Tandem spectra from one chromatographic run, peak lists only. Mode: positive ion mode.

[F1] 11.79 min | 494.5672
85.103 [6] 90.977 [76] 158.965 [126] 226.952 [60] 242.285 [12] 268.299 [6] 270.315 [13] 284.291 [5] 494.567 [1000]

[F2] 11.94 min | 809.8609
90.975 [37] 129.988 [121] 158.966 [285] 197.974 [58] 200.954 [38] 226.952 [1000] 265.962 [994] 266.965 [43] 294.940 [72] 333.950 [125] 362.927 [206] 401.936 [245] 430.914 [123] 469.927 [194] 537.917 [52] 785.729 [42] 795.137 [37] 805.966 [45] 806.148 [33]

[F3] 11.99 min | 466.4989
86.000 [24] 90.977 [152] 129.989 [302] 158.966 [87] 197.975 [105] 226.949 [43] 242.246 [34] 265.964 [59] 270.283 [27] 380.433 [27] 464.509 [38] 466.501 [1000]

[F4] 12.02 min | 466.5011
90.978 [92] 129.988 [357] 158.964 [107] 197.975 [111] 226.954 [65] 265.962 [144] 466.499 [1000]

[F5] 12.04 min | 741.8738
90.975 [73] 129.989 [253] 158.965 [288] 197.977 [141] 200.955 [96] 226.952 [1000] 265.963 [937] 266.972 [54] 294.940 [82] 333.952 [55] 334.958 [45] 362.926 [107] 401.937 [167] 469.924 [69] 633.433 [92] 729.514 [43] 738.511 [75] 738.708 [134] 738.891 [74] 739.316 [106] 739.496 [51]

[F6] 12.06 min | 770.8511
90.977 [65] 158.965 [181] 226.953 [1000] 227.957 [30] 265.964 [50] 294.939 [67] 362.928 [201] 363.932 [21] 430.915 [156] 498.903 [27] 767.721 [30] 767.926 [22] 768.137 [21]

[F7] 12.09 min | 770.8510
90.977 [55] 158.965 [173] 226.953 [1000] 227.957 [40] 265.964 [62] 294.941 [83] 362.927 [226] 430.913 [164] 498.903 [21] 767.722 [24] 767.926 [30]

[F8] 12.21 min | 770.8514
90.978 [44] 158.965 [172] 226.953 [1000] 227.957 [40] 294.939 [73] 362.927 [231] 430.916 [169] 498.902 [31]

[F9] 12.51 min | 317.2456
105.034 [446] 106.037 [79] 149.060 [1000] 150.064 [96] 192.917 [54] 196.903 [53] 226.850 [53] 226.896 [59] 244.862 [114] 262.872 [54]

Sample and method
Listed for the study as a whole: Mus musculus, Trypanosoma cruzi
MS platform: impact
Preparation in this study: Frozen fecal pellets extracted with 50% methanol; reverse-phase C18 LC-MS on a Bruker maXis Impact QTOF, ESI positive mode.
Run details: method: LC-MS C18 positive ESI, maXis Impact
Repository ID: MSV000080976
